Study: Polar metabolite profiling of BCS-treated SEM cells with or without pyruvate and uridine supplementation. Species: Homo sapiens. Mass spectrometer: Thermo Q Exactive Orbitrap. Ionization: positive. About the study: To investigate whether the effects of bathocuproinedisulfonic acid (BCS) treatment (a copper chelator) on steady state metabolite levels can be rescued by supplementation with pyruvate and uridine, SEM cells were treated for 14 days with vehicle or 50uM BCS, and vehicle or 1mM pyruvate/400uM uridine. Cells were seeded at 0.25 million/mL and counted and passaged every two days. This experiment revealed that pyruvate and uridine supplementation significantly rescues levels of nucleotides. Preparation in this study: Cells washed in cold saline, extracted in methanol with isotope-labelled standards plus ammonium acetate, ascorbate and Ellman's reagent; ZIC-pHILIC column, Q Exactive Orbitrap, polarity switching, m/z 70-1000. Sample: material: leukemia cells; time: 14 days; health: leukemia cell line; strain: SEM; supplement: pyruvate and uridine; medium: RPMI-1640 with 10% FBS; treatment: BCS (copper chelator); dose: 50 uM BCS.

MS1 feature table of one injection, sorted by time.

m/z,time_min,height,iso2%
408.159,11.38,6.1e4,-
277.102,11.40,5.2e5,-
175.144,11.40,1.2e5,-
482.995,11.40,5.4e4,-
330.028,11.40,4.5e4,-
179.063,11.40,3.9e4,-
196.982,11.43,4.8e4,-
404.023,11.45,3.5e5,-
290.145,11.45,9.7e4,-
426.005,11.45,9.0e4,-
262.138,11.45,4.2e4,-
263.087,11.45,3.7e4,-
181.008,11.48,2.5e5,-
234.060,11.50,5.3e4,-
242.641,11.53,4.8e5,-
157.170,11.53,1.1e5,-
243.964,11.53,7.5e4,-
484.275,11.53,6.1e4,-
142.948,11.53,4.0e4,-
645.126,11.56,1.1e5,-
234.076,11.56,1.0e5,-
180.086,11.58,1.2e5,-
617.691,11.58,5.4e4,-
648.130,11.58,4.4e4,-
188.175,11.61,4.5e5,-
203.150,11.61,4.2e5,-
746.093,11.61,1.8e5,-
340.079,11.61,6.4e4,-
176.139,11.61,4.7e4,-
706.506,11.63,5.0e4,-
364.097,11.66,1.2e5,-
705.933,11.66,7.7e4,-
238.037,11.68,1.6e5,-
174.997,11.68,1.3e5,-
211.018,11.68,8.9e4,-
255.008,11.68,7.5e4,-
369.052,11.68,5.4e4,-
193.008,11.68,5.0e4,-
347.070,11.71,2.9e5,-
184.108,11.71,2.6e5,-
740.005,11.71,4.9e4,-
616.157,11.73,7.0e4,-
156.990,11.73,5.7e4,-
618.068,11.76,1.2e5,-
236.051,11.76,5.9e4,-
82.013,11.76,5.5e4,-
123.040,11.79,3.0e5,14
164.067,11.79,2.0e5,-
195.025,11.79,1.5e5,-
617.942,11.79,1.2e5,-
211.002,11.79,4.5e4,-
366.064,11.79,4.0e4,-
635.137,11.79,4.0e4,-
252.029,11.79,3.8e4,-
248.076,11.81,5.4e5,-
613.153,11.81,2.3e5,-
270.058,11.81,1.2e5,-
590.087,11.81,7.0e4,-
293.133,11.81,6.6e4,-
134.966,11.81,4.4e4,-
205.154,11.81,4.3e4,-
286.031,11.81,3.7e4,-
619.161,11.84,3.1e5,10
278.086,11.84,2.0e5,-
454.095,11.84,1.1e5,-
277.102,11.84,1.0e5,-
230.065,11.84,6.3e4,-
300.067,11.84,5.6e4,-
708.504,11.84,4.2e4,-
208.092,11.86,1.3e5,-
428.081,11.86,8.5e4,-
641.144,11.86,4.7e4,-
357.031,11.86,4.6e4,-
341.057,11.89,2.4e5,-
322.075,11.89,1.4e5,-
410.071,11.89,4.2e4,-
823.422,11.89,4.2e4,-
140.126,11.89,4.0e4,-
263.087,11.91,2.0e5,-
167.081,11.91,5.8e4,-
164.920,11.91,4.8e4,-
229.081,11.91,4.1e4,-
706.076,11.94,1.3e5,-
142.938,11.94,1.1e5,-
245.076,11.94,1.0e5,-
617.817,11.94,9.2e4,-
249.071,11.97,1.6e5,-
621.564,11.97,5.5e4,-
262.887,11.97,4.1e4,-
215.081,11.99,5.8e4,-
296.044,11.99,4.0e4,-
364.097,12.02,3.0e5,-
506.958,12.02,2.3e5,-
563.945,12.02,1.2e5,-
621.933,12.02,7.0e4,-
97.027,12.02,6.1e4,-
466.011,12.02,4.7e4,-
626.896,12.02,4.3e4,-
365.080,12.02,4.1e4,-
716.976,12.02,3.8e4,-
547.971,12.04,5.7e5,17
444.029,12.04,3.7e5,-
384.075,12.04,3.3e5,-
523.970,12.04,2.8e5,-
528.925,12.04,1.2e5,-
524.954,12.04,9.7e4,-
709.641,12.04,9.1e4,-
990.908,12.04,8.7e4,-
97.028,12.04,8.2e4,-
522.923,12.04,5.1e4,-
569.950,12.04,4.9e4,-
604.920,12.04,4.6e4,-
412.106,12.07,8.0e4,-
561.965,12.07,4.7e4,-
389.031,12.09,1.8e5,-
405.006,12.09,8.5e4,-
528.940,12.09,8.3e4,-
417.968,12.09,7.2e4,-
292.981,12.09,6.5e4,-
830.669,12.09,5.1e4,-
566.922,12.09,3.9e4,-
370.096,12.12,9.4e4,-
310.007,12.12,8.7e4,-
175.180,12.12,8.3e4,-
375.051,12.12,4.4e4,-
256.030,12.14,1.1e5,-
698.965,12.14,4.9e4,-
264.071,12.14,4.5e4,-
297.055,12.17,1.2e5,-
236.998,12.17,6.9e4,-
710.644,12.17,6.2e4,-
830.751,12.17,5.8e4,-
705.789,12.17,5.0e4,-
289.979,12.17,4.7e4,-
422.034,12.17,4.3e4,-
215.016,12.22,2.6e5,-
341.001,12.22,5.2e4,-
435.977,12.22,4.5e4,-
455.022,12.22,4.2e4,-
618.193,12.25,8.3e4,-
706.362,12.25,6.1e4,-
152.056,12.25,5.6e4,-
606.082,12.27,1.2e5,-
830.335,12.27,4.0e4,-
710.071,12.30,2.5e5,-
828.084,12.30,2.3e5,-
827.917,12.30,1.5e5,-
828.418,12.30,1.3e5,-
710.358,12.30,1.2e5,-
243.054,12.30,1.1e5,-
827.750,12.30,8.4e4,-
993.299,12.30,8.1e4,-
823.924,12.30,5.0e4,-
240.142,12.30,4.8e4,-
278.973,12.32,1.1e5,-
823.757,12.32,6.9e4,-
507.961,12.32,6.4e4,-
830.585,12.32,6.1e4,-
546.986,12.32,5.9e4,-
521.936,12.32,4.9e4,-
706.505,12.32,4.0e4,-
118.079,12.32,3.7e4,-
505.957,12.35,4.0e5,-
319.999,12.35,2.4e5,-
993.700,12.35,1.3e5,-
271.005,12.35,1.1e5,-
286.979,12.35,7.4e4,-
527.939,12.35,6.7e4,-
499.949,12.35,6.5e4,-
830.503,12.35,6.5e4,-
322.032,12.35,4.7e4,-
250.050,12.35,4.2e4,-
296.984,12.35,4.0e4,-
522.987,12.35,3.7e4,-
243.964,12.37,4.6e5,-
709.928,12.37,2.7e5,-
189.159,12.37,2.6e5,-
710.214,12.37,1.7e5,-
385.045,12.37,1.4e5,-
993.901,12.37,1.1e5,-
176.139,12.37,8.7e4,-
994.101,12.37,6.0e4,-
292.987,12.37,5.5e4,-
387.041,12.37,5.2e4,-
830.418,12.37,4.6e4,-
361.026,12.37,4.1e4,-
304.022,12.40,1.6e5,18
345.048,12.40,1.4e5,19
993.500,12.40,1.3e5,-
464.079,12.40,6.3e4,-
383.020,12.40,4.7e4,-
477.966,12.40,4.0e4,-
313.174,12.40,3.8e4,-
284.990,12.42,1.0e5,-
259.938,12.42,7.8e4,-
112.050,12.42,6.9e4,-
823.590,12.42,6.2e4,-
328.073,12.45,4.4e5,-
263.087,12.45,1.6e5,-
706.219,12.45,1.4e5,-
344.047,12.45,8.8e4,-
483.972,12.45,8.4e4,-
621.438,12.45,6.3e4,-
709.785,12.48,2.1e5,-
234.076,12.48,2.0e5,-
710.501,12.48,8.5e4,-
361.038,12.48,6.9e4,-
464.938,12.48,6.9e4,-
370.095,12.48,4.3e4,-
218.987,12.50,4.0e4,-
115.086,12.53,2.5e5,-
402.085,12.53,7.1e4,-
407.041,12.53,5.4e4,-
70.065,12.55,6.9e4,-
142.948,12.55,4.1e4,-
261.120,12.55,3.7e4,-
369.247,12.58,1.4e5,-
190.050,12.58,8.9e4,-
424.100,12.60,2.0e5,-
221.003,12.60,4.5e4,-
446.082,12.63,4.5e4,-
621.313,12.68,5.4e4,-
584.135,12.68,4.1e4,-
144.102,12.76,2.3e5,-
161.128,12.78,5.4e5,-
308.090,12.86,4.2e4,-
563.974,12.91,8.1e4,-
830.751,12.91,5.6e4,-
405.007,12.94,8.6e4,-
598.066,12.94,6.7e4,-
586.991,12.94,6.5e4,-
562.990,12.94,4.8e4,-
567.943,12.94,4.1e4,-
523.997,12.97,5.8e5,-
175.144,12.97,5.0e4,-
255.097,12.97,4.7e4,-
561.941,12.97,4.1e4,-
545.965,12.99,1.9e5,-
377.117,13.04,5.9e4,-
366.064,13.12,4.9e4,-
139.123,13.20,4.8e5,-
143.154,13.22,9.6e4,-
125.107,13.22,9.2e4,-
212.212,13.22,4.8e4,-
127.061,13.25,5.1e4,-
75.100,13.30,1.1e5,-
152.056,13.30,7.5e4,-
988.698,13.30,4.3e4,-
988.874,13.33,3.9e4,-
296.044,13.38,4.4e4,-
464.371,13.41,4.2e4,-
988.758,13.46,5.0e4,-
127.111,13.51,3.8e4,-
621.438,13.54,3.7e4,-
199.091,13.56,7.0e4,-
177.108,13.56,4.2e4,-
154.130,13.59,4.8e4,-
246.180,13.61,2.1e5,-
84.081,13.61,7.0e4,-
347.070,13.61,5.8e4,-
709.641,13.61,4.9e4,-
154.123,13.64,2.3e5,-
366.038,13.64,2.3e5,-
276.070,13.64,1.3e5,-
286.055,13.64,1.2e5,-
90.094,13.64,9.9e4,-
476.194,13.64,9.6e4,-
401.048,13.64,6.7e4,-
212.055,13.64,6.7e4,-
84.044,13.64,6.3e4,-
360.031,13.66,4.7e5,-
304.065,13.66,4.6e5,-
367.132,13.66,3.5e5,-
665.125,13.66,2.6e5,-
136.100,13.66,1.1e5,-
194.044,13.66,7.9e4,-
385.071,13.66,7.0e4,-
687.104,13.66,6.4e4,-
258.060,13.66,6.4e4,-
407.052,13.66,5.1e4,-
172.169,13.66,4.5e4,-
366.212,13.66,4.1e4,-
382.013,13.66,4.0e4,-
388.021,13.69,5.9e4,-
423.030,13.69,4.0e4,-
464.002,13.69,3.8e4,-
714.553,13.77,9.8e4,-
714.804,13.79,7.1e4,-
179.128,13.79,5.6e4,-
779.784,13.79,5.6e4,-
779.602,13.82,6.7e4,-
779.329,13.87,4.9e4,-
706.076,13.87,3.9e4,-
714.637,13.92,9.0e4,-
779.693,13.92,6.6e4,-
709.641,13.92,4.8e4,-
710.358,13.95,8.6e4,-
714.720,13.95,7.9e4,-
102.091,13.95,3.7e4,-
175.109,13.97,1.5e5,-
175.107,13.97,6.7e4,-
235.169,13.97,4.5e4,-
448.348,13.97,4.0e4,-
70.065,14.00,1.5e5,-
157.108,14.00,4.2e4,-
157.086,14.00,4.2e4,-
185.118,14.03,1.3e5,-
129.066,14.03,3.8e4,-
175.111,14.05,2.6e5,-
779.511,14.05,6.7e4,-
461.357,14.05,4.1e4,-
176.116,14.08,5.7e5,-
158.092,14.08,3.1e5,-
130.097,14.08,2.1e5,-
185.135,14.08,1.2e5,-
238.114,14.08,6.4e4,-
197.101,14.10,4.0e5,-
175.127,14.10,2.6e5,-
184.130,14.10,2.2e5,-
219.082,14.10,1.5e5,-
175.125,14.10,1.5e5,-
97.991,14.10,1.3e5,-
138.105,14.10,1.3e5,-
187.131,14.10,7.8e4,-
179.090,14.10,7.1e4,-
73.065,14.10,5.5e4,-
157.108,14.10,5.1e4,-
254.092,14.10,3.9e4,-
213.075,14.10,3.9e4,-
449.335,14.10,3.8e4,-
116.070,14.13,1.4e5,-
75.075,14.13,9.5e4,-
175.131,14.13,7.4e4,-
229.090,14.13,6.9e4,-
253.096,14.13,6.6e4,-
309.040,14.13,5.2e4,-
219.108,14.13,4.5e4,-
122.084,14.13,4.2e4,-
237.196,14.13,4.2e4,-
457.302,14.13,4.0e4,-
206.089,14.13,3.9e4,-
237.080,14.13,3.8e4,-
218.186,14.15,1.9e5,-
207.109,14.15,1.9e5,-
185.118,14.15,1.6e5,-
167.103,14.15,1.0e5,-
175.180,14.15,9.2e4,-
182.165,14.15,6.8e4,-
176.139,14.15,4.3e4,-
175.015,14.15,4.0e4,-
175.129,14.18,9.0e4,-
175.097,14.18,4.5e4,-
179.035,14.18,3.7e4,-
308.278,14.20,3.7e4,-
185.137,14.31,6.1e4,-
779.602,14.33,4.9e4,-
428.034,14.33,3.8e4,-
709.640,14.36,4.1e4,-
141.138,14.49,1.0e5,-
189.134,14.59,1.1e5,-
296.044,14.65,5.4e4,-
207.017,14.88,3.8e4,-
828.084,14.96,6.5e4,-
273.253,14.98,3.7e4,-
184.180,15.01,1.3e5,-
993.700,15.01,4.3e4,-
89.107,15.01,3.9e4,-
326.252,15.04,4.0e4,-
257.932,15.14,1.1e5,-
262.888,15.14,5.1e4,-
202.144,15.14,4.3e4,-
136.105,15.14,4.2e4,-
141.051,15.24,4.5e4,-
828.585,15.27,3.8e4,-
171.102,15.30,6.3e4,-
456.936,15.30,5.3e4,-
210.196,15.32,4.9e4,-
173.117,15.45,3.9e4,-
115.112,15.50,3.7e4,-
193.002,15.56,5.9e4,-
172.133,15.61,1.7e5,-
87.104,15.66,3.8e4,-
828.418,15.76,5.9e4,-
168.138,15.84,3.8e4,-
124.041,16.00,3.9e4,-
180.044,16.28,8.1e4,-
256.983,16.28,4.1e4,-
709.928,16.39,4.7e4,-
311.944,16.47,5.7e4,-
176.103,16.54,1.7e5,-
146.092,16.57,1.0e5,-
158.165,16.73,1.5e5,-
709.785,16.75,4.8e4,-
139.018,16.86,1.5e5,-
375.935,16.94,8.1e4,-
233.967,17.01,5.6e4,-
452.879,17.01,5.1e4,-
351.936,17.09,8.8e4,-
274.994,17.12,5.9e4,-
165.106,17.14,4.1e4,-
